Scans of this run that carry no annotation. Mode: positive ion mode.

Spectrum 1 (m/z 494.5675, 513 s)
      mass  INTENSITY
   95.0882         91
  158.1152         93
  158.9571         67
  209.1181         63
  214.9806         68
  226.9487         60
  236.9992         65
  241.0637         57
  242.2083         72
  242.2809         52
  267.1772         65
  270.3145         81
  288.9226         88
  293.2787         60
  294.2714         70
  309.2812         59
  310.1148         91
  329.0143         75
  333.1642         76
  341.3139         78
  356.9081         72
  395.1513         63
  413.7286         83
  418.2259         67
  424.8944         73
  425.2842         60
  427.3346         62
  437.2111         86
  439.1482         60
  451.2963         78
  453.3067         70
  475.3343         65
  491.2899         60
  492.3419         57
  492.5432         65
  494.5636        999

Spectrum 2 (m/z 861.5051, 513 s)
      mass  INTENSITY
  155.1067        232
  177.1358        226
  187.0660        232
  226.9473        381
  242.9243        270
  313.2824        320
  314.2817        237
  316.0411        232
  362.1305        243
  362.9945        287
  371.2844        254
  372.1938        248
  374.8746        276
  387.1775        270
  395.2423        248
  423.2346        243
  469.5336        298
  497.3032        999
  498.3137        348
  523.2718        221
  523.3173        226
  601.2532        375
  601.4290        221
  605.2382        458
  608.3008        276
  610.3788        254
  613.3669        254
  626.3483        237
  707.4034        221
  728.4282        221
  735.4275        232
  783.4200        221
  857.4778        248
  857.6169        293
  858.4792        232
  859.4723        640

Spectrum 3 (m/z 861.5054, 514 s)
      mass  INTENSITY
  106.9483        228
  183.0674        228
  188.0691        274
  190.0721        264
  213.0707        228
  228.0624        274
  243.0980        228
  256.0788        290
  262.1815        300
  271.1311        259
  304.8871        248
  313.2726        999
  314.2764        347
  383.2516        248
  387.1784        647
  388.1818        388
  397.8461        238
  431.2436        305
  476.3285        228
  497.3055        927
  498.3026        803
  569.3286        243
  605.2545        238
  625.3427        228
  646.4548        233
  664.4296        243
  672.8898        243
  702.4578        233
  780.6597        280
  805.6846        243
  844.7977        285
  845.4688        264
  858.9938        248
  859.3204        233
  859.4794        528
  859.5726        243

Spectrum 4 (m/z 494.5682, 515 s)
      mass  INTENSITY
  136.1188         51
  165.0232         67
  190.0337         78
  203.1182         54
  218.1024        105
  227.1406         59
  241.0699         57
  243.2842         81
  259.0266         57
  288.9235        101
  311.0758         54
  313.2770         64
  320.8675         73
  324.2093         51
  346.2474         56
  352.1455         56
  356.9121         48
  362.7671         89
  380.3895         62
  386.7856         72
  395.1593         54
  399.2923         62
  413.3361         53
  430.4464         70
  432.7244         64
  440.2416         53
  455.2537         51
  465.2699         60
  476.2546         56
  492.3139         72
  494.5632        999

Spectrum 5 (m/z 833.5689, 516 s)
      mass  INTENSITY
  109.0662        117
  117.0489         80
  150.0650         82
  169.0537         97
  189.1268         86
  224.9744         76
  226.9488         89
  227.1977         84
  232.0984         95
  239.1334         82
  297.1600         84
  321.0887         84
  329.1597         78
  335.2491         91
  386.1207        103
  401.1668         78
  412.0386         80
  441.1401         84
  455.7721        105
  475.3195        120
  491.4446         76
  514.3062         76
  523.1629         87
  591.3544         82
  613.3181         78
  631.5043         80
  671.4970         80
  699.2338         87
  704.1893         84
  801.4877         82
  819.4896         87
  829.5337        119
  829.6422        117
  830.5001         93
  831.4697        140
  833.5590        999

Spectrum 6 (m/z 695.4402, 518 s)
      mass  INTENSITY
   50.9343        533
  111.8606        610
  127.0369        533
  135.1153        544
  158.9572        500
  163.1216        588
  177.0934        511
  239.2318        577
  243.1570        500
  255.1656        511
  311.2971        488
  349.2014        544
  351.2014        477
  353.9479        533
  358.2705        500
  384.2263        500
  397.2906        500
  409.1672        644
  424.8809        511
  432.2692        533
  439.1958        999
  440.1942        599
  452.2101        666
  474.1636        500
  497.3058        921
  497.6892        588
  506.3083        533
  531.2599        655
  535.3502        511
  616.4762        500
  630.4343        544
  668.8950        621
  692.4213        610
  692.4590        488
  692.4915        933
  693.4667        544

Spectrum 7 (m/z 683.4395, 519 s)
      mass  INTENSITY
  129.0524        138
  151.0760         57
  153.0860         59
  209.0635         60
  209.1124         75
  211.1463         57
  239.2381         69
  244.1636         59
  305.9167         57
  313.2735         72
  314.2768         62
  317.1744         77
  328.7149         60
  365.1858         73
  373.7121         59
  377.1942         66
  385.1905         59
  397.2034         67
  406.2339         65
  410.1945         67
  411.2391         72
  427.1917        344
  429.2032        102
  466.5330         66
  497.3070        105
  499.3112         62
  547.3640         65
  558.6071         85
  589.7826         70
  613.4265         65
  615.4141        107
  667.4034         60
  680.4034         80
  680.9156         79
  681.1025         62
  683.4328        999

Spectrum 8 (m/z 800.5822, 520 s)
      mass  INTENSITY
  123.1352        247
  173.0536        238
  176.1229        238
  185.1517        999
  193.1189        209
  229.1457        342
  255.1116        200
  267.1155        228
  277.1769        376
  289.1783        214
  291.2104        224
  293.2176        214
  295.3000        195
  313.2711        509
  314.2713        247
  317.2595        214
  324.1557        209
  371.1504        200
  375.2217        228
  376.2401        243
  378.2346        252
  437.8483        209
  453.1629        238
  498.9066        214
  523.3991        371
  535.5668        195
  583.4490        209
  585.4147        205
  625.4973        300
  635.4714        309
  731.2081        219
  756.3420        200
  759.9202        228
  783.4261        257
  797.4924        290
  800.5853        414

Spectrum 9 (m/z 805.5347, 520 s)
      mass  INTENSITY
  104.9940         23
  140.1111         22
  166.9257         25
  185.1494         33
  187.1560         24
  229.1518         31
  233.1791         29
  275.2594         29
  289.9315         26
  293.2210         22
  313.2683         90
  313.3089         40
  338.1852         23
  350.1973         33
  385.2648         37
  409.1674         24
  449.1810         23
  497.3048         73
  511.2373         25
  535.4471         27
  569.3544         23
  605.4577         27
  624.6167         24
  625.4544         25
  626.7622         23
  627.4631         31
  629.4730         25
  705.8962         25
  736.4808         24
  741.6693         25
  767.4879         23
  798.5101         30
  801.5309         23
  802.6037         40
  803.4773         33
  805.5256        999

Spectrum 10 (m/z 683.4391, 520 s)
      mass  INTENSITY
  109.1037         73
  138.0786         62
  158.9623         64
  174.1371         72
  229.9568         78
  241.0638         64
  249.0766         62
  257.1948         66
  265.1352         70
  266.1764         62
  308.9876         70
  313.2704        125
  325.3177         66
  332.8920         84
  333.2080         64
  341.2958         69
  357.1453         67
  404.0869         70
  420.7289         69
  427.1956         83
  434.2234         83
  497.3033        101
  498.3167         70
  499.3157         91
  505.3886        114
  559.9438         69
  589.4251         70
  600.4147         62
  604.3075         72
  607.4401         83
  615.4127         78
  616.4418         64
  679.8568         75
  680.4796         83
  681.4462        115
  683.4340        999

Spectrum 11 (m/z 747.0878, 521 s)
      mass  INTENSITY
  158.9623         90
  215.1033         81
  215.1383        102
  226.9505         87
  239.2354         83
  263.1234         85
  270.9380         89
  277.1049         78
  298.3344        105
  327.2409         85
  350.1394         81
  351.0469         79
  352.8893         78
  353.0576        155
  366.0345         81
  378.9162         83
  379.2145         74
  418.0146         94
  427.1827         76
  446.2922        109
  453.2392         76
  488.1488         76
  537.1569        115
  567.3854         87
  604.7870         79
  615.4479         98
  618.2863         74
  623.3397         74
  637.9321         74
  726.4266         96
  729.1325         76
  744.3328         79
  744.4408        129
  745.0854        186
  745.5056        999
  747.0855        388

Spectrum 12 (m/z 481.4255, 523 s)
      mass  INTENSITY
  101.0231         22
  154.1219         23
  181.0829         20
  185.1629         22
  186.9518         19
  195.0068         29
  210.0487         23
  236.8155         21
  254.2847         32
  255.2896         18
  257.1436         21
  258.2905         19
  277.1644         21
  282.3270         26
  323.1245         27
  354.9108         21
  364.1976         27
  401.0355         19
  406.1977         20
  415.8932         20
  416.2139         23
  423.4968         29
  427.2360         31
  438.2314         19
  440.2166         23
  471.2128         30
  475.3387         37
  478.2720         23
  478.3678         22
  479.4072        115
  479.4871         27
  481.4225        999

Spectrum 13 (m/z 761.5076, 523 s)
      mass  INTENSITY
  175.1075         31
  183.0809         35
  187.0579         34
  203.0934         33
  218.9261         32
  226.9475         31
  233.1759         36
  275.2164         42
  284.1127         30
  295.1768         37
  305.1722         56
  313.2031         30
  313.2771         48
  314.2768         34
  330.1742         34
  337.1099         30
  363.1084         33
  437.1988         32
  444.8469         34
  465.3644         42
  481.2012         35
  492.0093         32
  494.5730         45
  512.2410         32
  572.3545         36
  578.5033         39
  610.3839         37
  663.6297         31
  667.4752         31
  696.4420         35
  700.4485         31
  757.4571         32
  757.5628         34
  758.4943         36
  759.4196         32
  761.5007        999

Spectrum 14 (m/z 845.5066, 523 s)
      mass  INTENSITY
  112.9556        146
  144.0583        115
  151.1224        163
  156.0997        126
  195.1013        115
  226.9472        138
  231.0959        123
  274.1576        154
  280.7675        129
  313.2729        261
  319.2275        126
  325.1525        123
  365.2351        129
  373.2015        216
  409.2356        135
  425.2761        121
  427.1990        129
  430.3267        135
  449.0753        115
  456.2182        126
  497.3043        129
  498.8887        123
  533.2571        135
  535.3133        163
  561.1780        135
  577.3503        132
  589.2543        219
  608.5023        143
  632.5047        115
  647.4774        138
  684.5085        123
  781.5443        118
  807.3746        146
  816.4192        129
  843.4912        331
  845.5023        999

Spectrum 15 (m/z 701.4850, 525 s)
      mass  INTENSITY
  156.0772         85
  158.9671        148
  161.0927        120
  167.0078        124
  173.1299         85
  175.1178         91
  177.0747         85
  198.1232        116
  200.0157        110
  226.9552         89
  235.8362        118
  237.1155         97
  253.1602         89
  271.1112         89
  282.1763         95
  283.1198         89
  298.2309         97
  311.2933        112
  314.2709         93
  335.0482        106
  337.2009         95
  343.0992         83
  348.2163         83
  382.3285         91
  430.9144        118
  431.9172        116
  443.2219        102
  450.6958         95
  488.1759         89
  506.3257         95
  519.3903         95
  567.5458         87
  619.3052         91
  697.2953         95
  699.4467        116
  701.4774        999

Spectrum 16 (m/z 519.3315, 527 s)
      mass  INTENSITY
  105.0775        305
  120.0760        312
  184.1244        270
  220.1409        305
  231.0171        257
  262.1492        305
  271.1834        278
  277.9832        361
  286.3100        340
  288.1921        250
  299.1081        257
  319.1941        264
  383.8439        361
  390.3003        340
  433.9423        312
  451.3377        999
  452.3450        187
  455.3045        298
  464.5060        257
  473.3223        978
  474.3284        278
  500.9174        333
  503.2988        250
  516.3326        270
  517.2752        305
  517.3112        229
  517.3680        208

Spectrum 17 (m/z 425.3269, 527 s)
      mass  INTENSITY
  102.0680         25
  104.0134         26
  139.1470         24
  145.1017         19
  170.0384         29
  227.0718         20
  228.2429         22
  252.7585         19
  283.1671         19
  286.1823         25
  287.1629         24
  288.9182         26
  295.1951         40
  299.1531         25
  300.1107         23
  317.1993         25
  341.1965         20
  348.1017         22
  350.0947         23
  364.1825         30
  367.8528         22
  369.2015         22
  370.2175         24
  373.2813         21
  381.2752         21
  383.1700         20
  385.9213         20
  386.9737         22
  406.3824         24
  416.2262         26
  422.3147         21
  423.1817         20
  423.2676         36
  423.3129         38
  423.7263         20
  425.3228        999

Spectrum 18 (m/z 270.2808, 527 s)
      mass  INTENSITY
   78.0251         54
  135.0783         62
  155.1043         47
  156.9638         47
  176.9743         56
  178.1172         55
  187.9273         57
  187.9791         45
  198.1823         54
  201.0898         44
  203.1098         42
  208.9715         65
  224.2020         48
  225.1267         51
  229.0343         54
  237.1924         63
  239.2411         41
  268.1086         51
  270.2779        999

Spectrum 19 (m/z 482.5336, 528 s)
      mass  INTENSITY
  108.0771        129
  137.0841         92
  175.1444         98
  212.2089         82
  226.2508         80
  254.2836        159
  254.3081         94
  258.2890        123
  265.1060         74
  313.2744         92
  319.2086         82
  335.1726         80
  431.2232         84
  436.2050        106
  437.6609         88
  459.2670         84
  463.2462         94
  476.2679         88
  480.4116         98
  480.5508        270
  482.5278        999

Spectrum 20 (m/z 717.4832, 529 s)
      mass  INTENSITY
  121.1010         17
  174.0294         14
  185.1564         13
  186.1592         18
  220.0908         12
  226.9454         12
  229.1216         13
  253.1129         14
  263.1519         13
  287.0312         14
  291.1594         16
  291.9818         12
  299.1908         13
  301.2015         25
  302.7296         19
  309.7225         15
  316.7138         15
  319.2191         13
  325.1955         17
  349.2721         13
  363.1994         13
  396.2864         14
  404.3548         14
  431.1156         14
  432.7286         13
  439.2109         17
  458.2267         14
  517.8731         12
  519.3848         13
  560.3383         17
  635.5013         17
  646.5106         17
  713.4274         22
  714.4370         26
  715.4619         20
  717.4761        999

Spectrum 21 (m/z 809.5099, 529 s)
      mass  INTENSITY
  115.0444         14
  127.1087         13
  149.0962         14
  251.1001         20
  259.0795         24
  285.1093         26
  301.2102         25
  313.2734         19
  314.2747         13
  315.6734         13
  335.1836         53
  336.1936         14
  391.2117         19
  392.3279         14
  400.2433         14
  410.2347         14
  456.3329         14
  468.6674         15
  476.3292         15
  497.3102         70
  498.3120         33
  504.3846         15
  522.3482         14
  537.1936         16
  553.2604        105
  554.2750         18
  647.4484         26
  649.4488         24
  765.4545         13
  774.9376         14
  805.4772         14
  806.1536         19
  806.4965         22
  807.4943         43
  807.9911         13
  809.5031        999

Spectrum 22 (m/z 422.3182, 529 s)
      mass  INTENSITY
   62.9050        330
   65.8816        309
  110.9741        287
  111.9785        330
  115.0401        404
  133.0597        338
  140.0475        353
  147.1537        397
  155.0844        330
  158.9973        389
  161.0289        338
  167.0363        345
  168.9709        294
  170.0306        397
  170.9976        580
  183.0297        330
  185.1169        301
  188.9982        360
  204.0468        294
  222.0912        367
  272.1040        999
  274.1148        360
  276.2143        404
  293.0983        323
  295.1937        294
  303.1141        397
  314.2042        309
  341.1413        382
  359.2204        301
  361.1731        294
  369.1057        294
  373.1159        411
  386.7504        323
  397.6874        294
  420.2798        301
  420.4022        360

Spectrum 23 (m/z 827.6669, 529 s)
      mass  INTENSITY
  220.9331         60
  233.1395         53
  239.2441         47
  248.7813         41
  259.0763         92
  275.0513         42
  281.0560         42
  285.1025         45
  286.0947         44
  297.3246         41
  299.0689         48
  313.2715         70
  330.0079         41
  339.1545         87
  404.8311         41
  413.2336         69
  423.3084         51
  425.2720         41
  425.3229        999
  426.3287        334
  427.3226         45
  430.9338         47
  442.3153         44
  497.3073         61
  500.3210         48
  537.3026        109
  624.4374         50
  625.3776         41
  625.4772         63
  824.4521         51
  825.4727         94
  825.5295         51

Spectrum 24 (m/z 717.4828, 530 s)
      mass  INTENSITY
  122.0753         15
  137.0960         15
  181.1151         13
  185.1533         14
  214.0974         14
  225.2012         14
  239.1425         14
  253.0813         17
  273.8809         14
  277.1412         14
  285.2437         13
  291.1628         14
  300.7246         18
  307.0699         14
  315.2138         13
  319.1089         16
  322.3629         13
  369.0942         16
  373.1082         14
  380.1838         15
  443.2784         13
  464.2552         15
  494.5818         17
  504.6929         13
  516.2620         17
  586.8765         14
  620.4503         13
  635.4260         15
  655.2280         14
  666.2725         18
  688.7795         13
  701.4719         15
  714.4757         16
  715.3569         18
  715.4493         17
  717.4744        999

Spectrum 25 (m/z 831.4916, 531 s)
      mass  INTENSITY
   95.0843         76
  125.0640         88
  224.0440         78
  239.2380         76
  259.0765        190
  261.0710         76
  277.1758         75
  285.1138        101
  299.0721        185
  300.0658        130
  300.2623         75
  306.0837         78
  313.2642        138
  313.3193         76
  339.1522        459
  340.1524        131
  345.2409         84
  357.1604         76
  361.1996         81
  399.2406         79
  425.3235        245
  427.3265         99
  497.3074        130
  535.2487         84
  536.2516        125
  537.3011        211
  555.2770         76
  557.1215         76
  557.2299        141
  611.3381         78
  697.4875         78
  798.8584         78
  815.4868         78
  829.5012        122
  829.6029        172
  831.4832        999

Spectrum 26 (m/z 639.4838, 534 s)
      mass  INTENSITY
   95.1153         67
  191.1381         55
  193.0883         61
  193.1629         58
  199.1414         64
  234.0487         58
  239.0255         57
  242.1865         76
  313.2718         78
  319.2189         70
  329.1297         66
  360.2921         64
  364.1252         58
  365.2615         69
  407.3373         57
  414.3480         69
  429.7940         63
  432.2358         57
  438.2352         69
  440.2455         58
  443.2614         61
  446.3211         61
  459.4499         64
  461.9530         57
  505.1979         57
  549.3835         58
  562.4465         70
  570.4131         63
  593.4412        145
  594.4385        122
  595.4745         93
  607.0348         76
  619.9296         66
  620.4449         57
  637.4643        999
  637.9222         87

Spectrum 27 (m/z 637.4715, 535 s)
      mass  INTENSITY
  169.0253         32
  202.1693         28
  203.1836         27
  219.0116         27
  224.9953         24
  226.9458         20
  235.1036         20
  237.0484         22
  241.1751         26
  286.0725         21
  311.2551         28
  355.2260         22
  375.2410         26
  383.6844         26
  385.2342         27
  389.1665         29
  408.2581         21
  412.1921         27
  426.2536         21
  435.3533         28
  438.2482         22
  475.6601         36
  507.4241         21
  591.2238         22
  593.4370        230
  594.4442         77
  595.4465         37
  599.7662         28
  602.4742         21
  614.1118         22
  634.4260         35
  634.4789         52
  635.3008         24
  635.4280         32
  635.5009         40
  637.4644        999

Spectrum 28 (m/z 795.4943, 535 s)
      mass  INTENSITY
  119.0316        120
  169.0693         81
  188.9490         79
  206.1388        105
  243.0764         95
  289.0714         89
  289.1459         89
  303.2112         81
  303.2355        124
  313.2737         91
  314.2745         97
  328.2028         83
  330.1382         99
  335.0961         83
  358.2141        115
  371.1772         89
  375.1755         95
  376.3135         85
  433.3417         85
  450.7049         83
  463.0106         89
  482.9667        115
  497.3053         87
  535.2675         83
  537.2399         91
  539.2391         97
  600.4195        103
  614.4620        122
  617.4527         99
  624.5023         87
  631.4838        158
  656.3342         81
  714.4612        103
  781.6039         93
  793.5422        172
  795.4853        999

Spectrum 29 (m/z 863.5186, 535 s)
      mass  INTENSITY
  145.1041         89
  163.1090         86
  195.1069         75
  203.1637         77
  226.9578         77
  298.1110        109
  316.1581         89
  320.8641         77
  352.2129         77
  370.1811         84
  373.2006         77
  387.1930         84
  390.2024        140
  392.2216         75
  405.1797         95
  406.2259         84
  413.2595        104
  423.2922         75
  439.1944         80
  442.3447         89
  475.2965         75
  481.0792         78
  487.7589        106
  497.3080        213
  498.3067         98
  557.3520         77
  580.3718         87
  590.5659         86
  607.2709         95
  664.4761        106
  669.4307         82
  797.4756        100
  801.4877        106
  859.4026         84
  861.4864        219
  863.5096        999

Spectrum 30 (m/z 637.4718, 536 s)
      mass  INTENSITY
  119.0837         18
  125.1311         17
  177.1624         17
  194.9319         21
  214.1208         17
  226.9486         26
  237.1311         18
  259.0557         20
  289.1730         17
  303.0311         17
  305.1237         25
  311.2200         17
  337.0297         20
  358.2180         20
  373.2583         19
  398.2275         20
  426.1920         18
  441.3241         20
  458.1035         20
  489.1444         19
  497.3166         18
  501.7691         19
  547.7574         29
  586.3177         18
  591.4465         19
  592.3824         17
  593.4349        155
  594.4413         47
  595.4492         24
  602.4762         19
  606.2954         19
  621.4475         20
  631.9146         18
  634.7593         18
  635.5093         19
  637.4638        999

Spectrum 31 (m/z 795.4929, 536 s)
      mass  INTENSITY
  156.0650         99
  313.2792        154
  349.2107         89
  376.2325         87
  378.2115         81
  383.3064        100
  392.2060         83
  393.1998         83
  398.1203         87
  398.8950         87
  400.2237         89
  402.8037         83
  414.9889         81
  449.2991         83
  467.5482         85
  469.2851        114
  513.2056         89
  537.2769        136
  539.2346        104
  539.3964         85
  592.3035         97
  600.2392         79
  600.4245         85
  613.4020         83
  618.5388        130
  632.4714         85
  657.5381         81
  661.4529         89
  719.3050         79
  730.4121        100
  742.7537         91
  793.3712         85
  793.5062        112
  793.5728        112
  793.6230         79
  795.4835        999

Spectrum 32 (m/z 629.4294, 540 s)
      mass  INTENSITY
  105.0307         11
  159.1103         10
  168.1028          9
  185.1521         13
  186.1511         11
  263.1255         11
  264.3159          9
  279.0130          9
  307.1606          9
  311.7327         12
  313.2689         10
  314.2713         11
  315.0091          9
  352.2252         10
  357.1414          9
  357.2091         10
  362.9189          9
  373.2275          9
  416.9289         11
  420.2554         12
  422.2160          9
  452.2398         10
  464.4934          9
  472.2861         12
  493.8785         13
  507.2133         10
  535.3214          9
  541.4966          9
  561.3432         10
  584.4301          9
  596.9816         10
  611.4207          9
  626.4065         15
  626.6064         10
  627.3348          9
  629.4221        999

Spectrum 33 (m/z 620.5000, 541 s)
      mass  INTENSITY
  133.0689         87
  133.1057         83
  149.1303         75
  179.1093         63
  185.1504        110
  195.0708         81
  197.1303         72
  198.2355         92
  200.9515         71
  206.1330         63
  235.2104         74
  275.1240         63
  291.1731        105
  292.1587         68
  302.2174         96
  303.2424         81
  307.2688         69
  313.2761         80
  333.3242         75
  335.2673         71
  340.1019         75
  345.1708         63
  365.1988        116
  366.2552         66
  418.2058         98
  444.3309         63
  451.2077         71
  509.3176         71
  583.4037         72
  602.4851         60
  603.4227         95
  603.4859         80
  604.8750         65
  617.4661         63
  618.4676        202
  620.4969        999

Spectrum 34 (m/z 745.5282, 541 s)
      mass  INTENSITY
  109.1016         75
  144.0870         87
  148.1186         85
  163.1471         82
  189.0201         67
  213.1725         63
  250.0983         79
  273.1470         68
  291.1323         74
  313.0905         65
  313.2664         68
  317.1071         65
  327.0645         74
  331.2310         95
  339.0494         70
  375.2155         95
  376.2131        120
  383.1777         77
  388.8708         90
  389.1573         68
  391.2841        119
  392.2058         63
  393.2194         67
  397.3383         74
  433.1511         63
  453.1586         79
  563.3818         65
  610.9349         70
  625.4873         70
  645.9592         72
  686.2593         68
  699.4495         72
  701.4932         90
  742.5122         72
  743.5081        212
  745.5201        999

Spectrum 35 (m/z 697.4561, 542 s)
      mass  INTENSITY
   57.9737         27
  101.0231         30
  109.0996         30
  155.0798         28
  156.0897         27
  183.1400         44
  201.0727         31
  202.0984         31
  203.0444         29
  242.0194         29
  243.0924         34
  244.0950         31
  279.1790         30
  285.1898         29
  292.9585         36
  301.2148         28
  311.1355         31
  313.1572         32
  344.2321         37
  395.2186         30
  418.2666         28
  424.9026         39
  430.9212         31
  436.3834         36
  437.2069         29
  441.2064        334
  442.2128         64
  475.3195         33
  497.3090        129
  498.3213         40
  519.3867         42
  560.9044         29
  624.4322         29
  693.4868         29
  695.4232         31
  697.4476        999

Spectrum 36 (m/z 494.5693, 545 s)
      mass  INTENSITY
  143.0474         36
  149.1304         37
  158.9623         35
  197.0493         47
  201.1153         36
  229.9780         31
  242.2767         31
  243.2783         36
  268.1966         35
  270.3163         56
  282.1233         30
  288.9140         53
  289.9283         40
  297.2527         39
  324.1884         54
  333.1318         39
  354.0980         36
  362.1499         36
  364.2054         33
  367.0671         45
  372.3209         36
  374.0547         34
  422.0281         45
  439.3725         99
  452.1046         36
  453.3114         30
  478.4857         30
  491.3478         36
  491.8376         32
  492.5402         40
  494.5644        999

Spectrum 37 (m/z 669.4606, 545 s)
      mass  INTENSITY
  155.1341         43
  158.9648         41
  160.1161         43
  163.1090         43
  212.1394         46
  242.9276         38
  243.8622         36
  249.1897         40
  263.1235         39
  273.0452         41
  277.1779         36
  321.2315         38
  352.1682         48
  353.0876         38
  362.1650         36
  384.0276         47
  389.2832         38
  396.8943         38
  413.1787         36
  413.2232         43
  431.3598         38
  440.3799         50
  448.6836         54
  466.9718         49
  470.2287         48
  563.8264         43
  611.4088         45
  611.6782         49
  634.8698         36
  635.4014         44
  636.4243         59
  648.7648         51
  665.8930         36
  667.3863         49
  667.5266         36
  669.4541        999

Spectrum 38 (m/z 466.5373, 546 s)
      mass  INTENSITY
  148.9749         49
  154.0997         55
  185.1333         45
  198.9396         60
  214.2578         71
  228.2069         45
  237.9962         65
  242.2771         51
  243.2879         49
  266.0856         49
  270.3140         51
  286.9978         50
  330.9741         49
  372.7665         49
  404.7233         50
  425.7568         51
  431.3060         62
  431.8270         55
  445.3763         54
  446.2167         50
  450.3798         47
  463.3430         37
  464.3218         54
  466.5330        999

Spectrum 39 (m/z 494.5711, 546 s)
      mass  INTENSITY
  109.0642        700
  130.0741        700
  134.9975        506
  145.0994        506
  161.1301        506
  171.0547        480
  205.1058        571
  226.1192        480
  226.9555        532
  227.0389        519
  231.1536        571
  242.2829        532
  270.3095        506
  284.1224        480
  288.9298        739
  301.2186        597
  306.3208        493
  313.2749        571
  319.8633        558
  347.1556        571
  362.9229        545
  365.1366        571
  381.3048        662
  383.1702        662
  411.1949        597
  425.3163        545
  428.8875        493
  439.3833        999
  446.2798        467
  456.2866        610
  471.8095        674
  479.3916        493
  492.3382        480
  492.5531        856

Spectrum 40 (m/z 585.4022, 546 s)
      mass  INTENSITY
   78.9455         63
   90.9788         79
  135.0784         94
  137.0539         83
  149.1061         81
  285.2372         63
  288.9227         76
  375.2913         88
  388.8553         68
  399.2052         63
  427.2546         61
  485.3184         65
  506.7745         65
  509.3987         76
  518.9837         67
  538.8466         67
  548.3539         88
  568.4243         94
  571.3841         83
  582.4069         88
  583.3187         83
  583.4050         79
  583.4440         74
  585.3943        999

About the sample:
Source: Cyanobacteria
Mass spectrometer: maXis
Preparation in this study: Cyanobacterial extracts fractionated in 96-well plates, analyzed by LC-ESI-qToF MS/MS on a maXis instrument.
Sample: method: LC-ESI-qToF MS/MS, maXis
Project: Cyanobacteria
Accession: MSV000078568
